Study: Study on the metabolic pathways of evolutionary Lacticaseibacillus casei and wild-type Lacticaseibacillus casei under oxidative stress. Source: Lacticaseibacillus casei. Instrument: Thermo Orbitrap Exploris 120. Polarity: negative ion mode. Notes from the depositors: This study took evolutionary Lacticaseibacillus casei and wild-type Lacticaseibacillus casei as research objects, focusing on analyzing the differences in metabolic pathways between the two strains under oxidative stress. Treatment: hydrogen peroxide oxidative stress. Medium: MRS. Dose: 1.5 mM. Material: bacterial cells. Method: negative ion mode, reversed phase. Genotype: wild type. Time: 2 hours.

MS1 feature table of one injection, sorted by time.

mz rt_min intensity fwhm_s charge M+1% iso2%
618.860 0.52 9.2e5 2 1 64 56
602.883 0.52 8.6e5 2 1 53 60
472.925 0.52 8.5e5 2 1 51 64
531.873 0.52 7.7e5 2 - - -
504.879 0.52 6.4e5 2 1 40 -
406.910 0.52 6.2e5 2 1 22 -
488.902 0.52 5.4e5 2 - - -
520.893 0.52 5.3e5 2 - - -
408.864 0.52 5.2e5 3 - - -
630.877 0.52 5.1e5 2 1 53 71
760.836 0.52 4.4e5 1 - - -
634.837 0.52 4.4e5 2 1 62 48
776.813 0.52 4.1e5 2 1 79 -
433.870 0.52 3.2e6 2 - - -
417.892 0.52 3.0e6 2 - - -
130.984 0.52 2.5e6 3 1 18 16
434.870 0.52 2.1e6 3 - - -
547.850 0.52 1.6e6 2 - - -
244.964 0.52 1.3e6 3 - - -
276.953 0.52 1.0e6 3 - - -
563.828 0.52 8.5e5 2 1 53 25
449.847 0.52 7.5e5 2 - - -
646.855 0.52 6.1e5 2 1 53 58
662.831 0.52 5.7e5 2 1 47 33
435.867 0.52 5.6e5 3 - - -
145.942 0.52 2.9e6 3 - - -
146.961 0.52 2.3e6 3 - - -
305.909 0.52 1.7e6 3 - - -
293.883 0.52 1.6e6 3 1 25 54
114.989 0.52 1.5e6 3 - - -
292.929 0.52 7.2e5 3 1 21 15
178.949 0.52 7.0e5 3 - - -
312.903 0.52 6.9e5 3 - - -
101.952 0.52 6.7e5 3 - - -
334.865 0.52 6.2e5 2 - - -
314.900 0.52 5.6e5 2 1 30 50
389.036 0.53 2.8e6 1 1 22 -
503.017 0.53 2.4e6 1 1 42 35
518.994 0.53 1.6e6 1 - - -
487.039 0.53 1.5e6 1 1 41 50
632.974 0.53 8.6e5 1 - - -
533.970 0.53 6.2e5 1 - - -
316.100 0.53 6.1e5 2 - - -
112.999 0.53 5.4e5 16 - - -
517.992 0.53 5.3e5 1 - - -
179.903 0.53 4.7e5 2 - - -
275.056 0.53 3.2e6 1 1 8 -
202.120 0.53 2.0e6 2 1 13 -
290.031 0.53 1.9e6 1 - - -
375.126 0.53 1.7e6 1 1 22 -
178.978 0.53 1.5e6 1 - - -
206.973 0.53 1.3e6 2 - - -
404.012 0.53 1.2e6 1 - - -
274.141 0.53 1.1e6 2 - - -
245.063 0.53 1.0e6 1 - - -
405.014 0.53 9.9e5 1 - - -
275.073 0.53 6.1e5 1 - - -
347.157 0.53 5.1e5 2 - - -
364.172 0.53 4.8e5 3 - - -
260.125 0.53 4.7e5 2 - - -
359.042 0.53 4.3e5 1 - - -
331.163 0.53 4.3e5 1 - - -
419.991 0.53 4.2e5 2 - - -
287.085 0.54 2.5e6 1 - - -
211.084 0.54 1.8e6 3 - - -
356.924 0.54 1.8e6 1 - - -
303.062 0.54 1.5e6 1 - - -
340.946 0.54 1.5e6 1 - - -
230.126 0.54 1.4e6 2 - - -
216.135 0.54 1.3e6 2 - - -
161.093 0.54 1.2e6 2 - - -
246.146 0.54 1.2e6 2 - - -
457.024 0.54 1.0e6 1 - - -
232.130 0.54 8.7e5 2 - - -
323.146 0.54 7.5e5 2 - - -
333.142 0.54 7.0e5 2 - - -
372.901 0.54 6.3e5 1 - - -
284.020 0.54 5.9e5 1 - - -
299.023 0.54 5.7e5 1 - - -
378.188 0.54 5.6e5 2 - - -
291.028 0.54 5.4e5 1 - - -
217.119 0.54 5.1e5 2 - - -
470.904 0.54 5.1e5 1 - - -
473.002 0.54 4.8e5 1 - - -
469.204 0.54 4.4e5 2 - - -
303.167 0.54 4.4e5 2 - - -
327.066 0.54 3.5e6 1 1 20 -
355.072 0.54 2.1e6 1 - - -
395.053 0.54 1.8e6 1 - - -
225.099 0.54 1.5e6 2 - - -
293.136 0.54 1.3e6 2 - - -
423.060 0.54 1.2e6 1 - - -
411.031 0.54 1.1e6 1 - - -
257.919 0.54 1.0e6 2 - - -
371.049 0.54 9.5e5 1 - - -
239.115 0.54 8.5e5 4 - - -
264.147 0.54 8.2e5 3 - - -
378.916 0.55 2.8e6 2 - - -
310.931 0.55 2.2e6 1 - - -
463.041 0.55 1.5e6 1 - - -
430.928 0.55 1.3e6 1 - - -
102.957 0.55 1.0e6 3 - - -
393.894 0.55 1.0e6 1 - - -
479.018 0.55 9.9e5 1 - - -
369.198 0.55 9.7e5 3 - - -
547.005 0.55 8.2e5 1 - - -
270.107 0.55 8.0e5 2 - - -
325.906 0.55 7.8e5 1 - - -
439.036 0.55 7.8e5 1 - - -
491.047 0.55 7.4e5 1 - - -
273.111 0.55 7.4e5 2 - - -
531.028 0.55 7.4e5 1 - - -
507.023 0.55 7.1e5 1 - - -
361.123 0.55 7.1e5 2 - - -
575.011 0.55 5.8e5 1 - - -
279.071 0.55 5.4e5 3 - - -
347.216 0.55 5.3e5 3 - - -
284.123 0.55 5.2e5 2 - - -
350.156 0.55 4.9e5 3 - - -
326.904 0.55 4.7e5 1 - - -
494.991 0.55 4.5e5 2 - - -
443.126 0.55 1.9e6 2 1 15 -
229.081 0.55 1.7e6 2 - - -
446.904 0.55 1.3e6 1 - - -
511.114 0.55 1.0e6 2 - - -
394.891 0.55 1.0e6 2 - - -
514.892 0.55 1.0e6 2 - - -
582.879 0.55 8.4e5 1 - - -
437.185 0.55 8.1e5 3 - - -
462.879 0.55 7.5e5 1 - - -
297.068 0.55 7.2e5 2 - - -
498.916 0.55 6.5e5 1 - - -
365.055 0.55 6.2e5 2 - - -
157.012 0.55 5.8e5 3 - - -
505.173 0.55 5.6e5 3 - - -
238.932 0.55 4.7e5 1 - - -
122.025 0.55 4.4e5 12 - - -
418.143 0.55 4.4e5 2 - - -
681.129 0.55 4.1e5 1 - - -
213.086 0.56 3.3e6 3 1 10 -
349.060 0.56 2.4e6 2 - - -
417.048 0.56 2.4e6 2 1 11 -
281.073 0.56 1.6e6 2 - - -
290.037 0.56 1.5e6 3 - - -
621.010 0.56 1.3e6 2 - - -
426.012 0.56 9.5e5 3 - - -
493.999 0.56 7.1e5 2 - - -
530.867 0.56 6.9e5 1 - - -
595.074 0.56 6.9e5 2 - - -
459.100 0.56 6.7e5 3 - - -
598.853 0.56 6.4e5 1 - - -
145.098 0.56 6.3e5 4 - - -
579.101 0.56 5.9e5 2 - - -
613.141 0.56 5.3e5 2 - - -
629.115 0.56 5.1e5 2 - - -
244.032 0.56 5.1e5 2 - - -
666.841 0.56 4.3e5 1 - - -
614.829 0.56 4.1e5 1 - - -
501.009 0.56 2.2e6 2 1 15 -
581.029 0.56 2.2e6 3 1 18 -
636.984 0.56 2.2e6 2 1 17 15
568.997 0.56 2.0e6 2 1 15 13
433.022 0.56 1.8e6 2 - - -
704.971 0.56 1.8e6 2 - - -
649.017 0.56 1.3e6 2 - - -
358.024 0.56 1.3e6 3 - - -
365.034 0.56 1.2e6 2 - - -
516.983 0.56 1.1e6 2 - - -
772.959 0.56 1.1e6 2 - - -
788.932 0.56 1.0e6 2 - - -
856.919 0.56 8.6e5 1 - - -
312.019 0.56 7.6e5 2 - - -
527.087 0.56 7.0e5 2 - - -
373.999 0.56 6.6e5 2 - - -
840.946 0.56 6.3e5 2 - - -
448.996 0.56 5.7e5 2 - - -
697.103 0.56 5.7e5 2 - - -
876.822 0.56 5.4e5 2 - - -
593.934 0.56 5.3e5 2 - - -
645.949 0.56 5.2e5 2 - - -
395.980 0.56 5.1e5 2 - - -
665.994 0.56 5.1e5 2 - - -
573.161 0.56 4.9e5 2 - - -
663.061 0.56 4.7e5 2 - - -
794.952 0.56 4.3e5 2 - - -
453.159 0.56 4.1e5 3 - - -
732.978 0.57 2.0e6 2 - - -
652.957 0.57 1.9e6 2 - - -
720.945 0.57 1.7e6 2 1 20 -
656.885 0.57 1.5e6 2 - - -
584.970 0.57 1.3e6 2 - - -
736.918 0.57 9.4e5 2 - - -
872.892 0.57 9.1e5 1 - - -
717.004 0.57 8.2e5 2 - - -
509.973 0.57 7.7e5 3 - - -
391.113 0.57 7.1e5 3 - - -
924.907 0.57 7.0e5 2 - - -
577.961 0.57 5.6e5 3 - - -
395.039 0.57 4.8e5 2 - - -
765.090 0.57 4.4e5 1 - - -
892.796 0.57 1.0e6 2 - - -
804.905 0.57 9.6e5 2 - - -
940.882 0.57 5.9e5 1 - - -
968.888 0.57 5.3e5 2 - - -
976.755 0.57 5.2e5 1 - - -
661.922 0.57 5.1e5 1 - - -
952.914 0.57 4.7e5 2 - - -
674.859 0.57 4.4e5 1 - - -
664.991 0.58 2.9e6 2 - - -
788.768 0.58 2.9e6 2 1 18 34
840.782 0.58 2.7e6 2 1 26 25
740.847 0.58 2.6e6 2 1 16 20
748.952 0.58 2.5e6 2 - - -
856.756 0.58 2.4e6 2 - - -
824.808 0.58 2.2e6 2 1 17 -
816.940 0.58 1.7e6 2 1 25 -
908.770 0.58 1.5e6 2 1 17 -
872.730 0.58 1.2e6 2 - - -
808.833 0.58 1.0e6 2 - - -
884.927 0.58 1.0e6 2 1 27 -
800.966 0.58 9.7e5 2 - - -
453.926 0.58 9.6e5 2 - - -
730.814 0.58 9.3e5 1 - - -
764.807 0.58 9.1e5 1 - - -
654.793 0.58 8.9e5 2 - - -
310.083 0.58 8.7e5 3 - - -
668.930 0.58 8.7e5 2 - - -
992.730 0.58 8.3e5 1 - - -
738.800 0.58 7.4e5 1 - - -
798.801 0.58 7.2e5 1 - - -
888.864 0.58 7.2e5 1 - - -
820.876 0.58 7.1e5 2 - - -
806.789 0.58 6.9e5 1 - - -
858.755 0.58 6.8e5 2 - - -
722.826 0.58 6.7e5 1 - - -
802.854 0.58 6.7e5 1 1 51 -
223.053 0.58 6.0e5 3 - - -
832.796 0.58 6.0e5 1 - - -
441.986 0.58 5.8e5 3 - - -
874.777 0.58 5.7e5 1 - - -
327.993 0.58 5.7e5 2 - - -
904.837 0.58 5.6e5 1 - - -
868.953 0.58 5.3e5 2 - - -
600.944 0.58 5.2e5 2 - - -
714.840 0.58 5.1e5 2 - - -
680.846 0.58 5.0e5 1 - - -
525.947 0.58 5.0e5 2 - - -
960.785 0.58 4.6e5 2 - - -
155.066 0.58 4.4e5 4 - - -
662.827 0.58 4.1e5 1 - - -
680.964 0.58 3.4e6 2 1 16 -
196.947 0.58 3.3e6 2 - - -
584.806 0.58 3.2e6 2 - - -
652.794 0.58 2.9e6 2 - - -
409.014 0.58 2.8e6 2 - - -
696.938 0.58 2.1e6 2 - - -
516.819 0.58 1.8e6 2 - - -
628.951 0.58 1.7e6 2 - - -
350.893 0.58 1.6e6 2 - - -
764.926 0.58 1.6e6 2 1 35 25
832.914 0.58 1.6e6 2 - - -
560.964 0.58 1.3e6 2 - - -
924.743 0.58 1.3e6 2 - - -
804.742 0.58 1.2e6 1 - - -
434.855 0.58 1.1e6 1 - - -
736.755 0.58 1.1e6 2 - - -
492.976 0.58 1.1e6 2 - - -
940.717 0.58 1.0e6 1 - - -
712.912 0.58 9.8e5 2 - - -
586.805 0.58 9.2e5 2 - - -
780.900 0.58 8.7e5 1 - - -
378.070 0.58 8.6e5 3 - - -
900.902 0.58 7.7e5 2 - - -
848.889 0.58 7.4e5 1 - - -
644.925 0.58 6.9e5 1 - - -
366.868 0.58 6.1e5 1 - - -
238.024 0.58 5.8e5 2 - - -
806.741 0.58 5.6e5 1 - - -
836.848 0.58 5.5e5 2 - - -
600.780 0.58 5.4e5 2 - - -
521.147 0.58 5.4e5 3 - - -
738.753 0.58 5.2e5 1 - - -
834.915 0.58 5.0e5 2 - - -
471.132 0.58 4.9e5 3 - - -
589.134 0.58 4.9e5 3 - - -
782.829 0.58 4.9e5 1 - - -
479.000 0.58 4.9e5 2 - - -
810.839 0.58 4.8e5 1 - - -
518.817 0.58 4.7e5 1 - - -
746.787 0.58 4.7e5 1 - - -
684.902 0.58 4.5e5 1 - - -
794.868 0.58 4.5e5 2 1 69 -
657.122 0.58 4.5e5 2 - - -
259.064 0.58 4.3e5 2 - - -
750.953 0.58 4.2e5 1 - - -
131.083 0.59 2.9e6 4 - - -
364.870 0.59 2.6e6 2 - - -
542.851 0.59 2.6e6 1 - - -
626.811 0.59 1.7e6 1 - - -
403.145 0.59 1.1e6 3 - - -
602.970 0.59 9.9e5 1 - - -
341.027 0.59 9.0e5 2 - - -
448.831 0.59 7.9e5 2 - - -
282.906 0.59 6.9e5 2 - - -
296.882 0.59 5.5e5 2 - - -
411.012 0.59 4.7e5 2 - - -
558.824 0.59 3.0e6 1 - - -
390.901 0.59 2.6e6 2 - - -
506.811 0.59 2.5e6 1 - - -
574.798 0.59 2.3e6 1 - - -
438.823 0.59 1.8e6 1 - - -
335.157 0.59 1.8e6 2 - - -
307.998 0.59 1.5e6 1 - - -
458.889 0.59 1.4e6 1 - - -
370.835 0.59 1.4e6 1 - - -
186.939 0.59 1.3e6 1 - - -
534.982 0.59 1.1e6 1 - - -
375.985 0.59 1.0e6 1 - - -
466.994 0.59 9.8e5 1 - - -
272.898 0.59 8.8e5 1 - - -
513.000 0.59 8.5e5 1 - - -
550.956 0.59 7.0e5 1 - - -
528.974 0.59 6.3e5 1 - - -
340.885 0.59 5.7e5 1 - - -
419.118 0.59 4.4e5 2 - - -
361.051 0.59 2.3e6 1 - - -
390.859 0.59 2.2e6 1 - - -
222.000 0.59 2.0e6 1 - - -
377.025 0.59 1.9e6 1 - - -
178.072 0.59 1.8e6 3 - - -
391.959 0.59 1.6e6 1 - - -
309.038 0.59 1.6e6 1 - - -
445.012 0.59 1.5e6 1 - - -
458.847 0.59 1.4e6 1 - - -
187.997 0.59 1.2e6 1 - - -
474.821 0.59 1.2e6 1 - - -
374.885 0.59 1.2e6 1 - - -
429.038 0.59 1.2e6 1 - - -
240.010 0.59 1.0e6 1 - - -
300.932 0.59 1.0e6 1 - - -
71.014 0.60 3.1e6 1 - - -
101.024 0.60 2.9e6 1 - - -
368.877 0.60 2.8e6 1 - - -
186.039 0.60 2.6e6 1 - - -
352.903 0.60 2.2e6 1 - - -
384.852 0.60 1.3e6 1 - - -
266.905 0.60 1.3e6 1 - - -
420.849 0.60 1.2e6 1 - - -
375.943 0.60 9.0e5 1 - - -
214.934 0.60 5.8e5 1 - - -
454.927 0.60 5.1e5 3 - - -
274.021 0.60 4.5e5 1 - - -
251.005 0.60 3.4e6 1 - - -
472.820 0.60 3.4e6 1 - - -
271.081 0.60 3.1e6 1 - - -
202.083 0.60 2.8e6 1 - - -
161.057 0.60 2.4e6 1 - - -
74.025 0.60 2.3e6 1 - - -
145.062 0.60 1.7e6 3 - - -
188.068 0.60 1.2e6 1 - - -
214.892 0.60 8.3e5 1 - - -
275.125 0.60 6.8e5 2 - - -
548.815 0.61 3.5e6 1 - - -
363.982 0.61 3.1e6 1 - - -
229.023 0.61 3.0e6 1 - - -
369.058 0.61 2.5e6 2 - - -
205.083 0.61 2.1e6 1 - - -
586.994 0.61 2.0e6 1 - - -
154.928 0.61 1.5e6 2 - - -
264.109 0.61 1.4e6 3 - - -
236.077 0.61 1.4e6 1 - - -
232.094 0.61 1.2e6 2 - - -
711.219 0.61 1.1e6 1 - - -
684.748 0.61 1.0e6 1 - - -
318.877 0.61 1.0e6 1 - - -
564.790 0.61 1.0e6 2 - - -
72.993 0.61 7.0e5 2 - - -
114.020 0.61 6.9e5 1 - - -
237.055 0.61 5.9e5 1 - - -
250.093 0.61 3.2e6 2 - - -
386.130 0.61 3.1e6 2 - - -
128.035 0.61 2.7e6 2 - - -
630.818 0.61 2.5e6 1 - - -
312.025 0.61 2.2e6 2 - - -
565.012 0.61 2.1e6 1 - - -
558.061 0.61 2.1e6 1 - - -
124.007 0.61 2.0e6 2 - - -
646.792 0.61 1.5e6 1 - - -
296.895 0.61 1.1e6 4 - - -
487.178 0.61 9.7e5 1 - - -
474.146 0.61 8.0e5 1 - - -
391.076 0.62 3.1e6 2 - - -
246.073 0.62 2.8e6 2 - - -
102.056 0.62 2.3e6 2 - - -
272.065 0.62 2.3e6 2 - - -
648.003 0.62 2.1e6 2 - - -
292.072 0.62 1.9e6 3 - - -
164.039 0.62 1.8e6 2 - - -
322.055 0.62 1.8e6 3 - - -
175.072 0.62 1.7e6 2 - - -
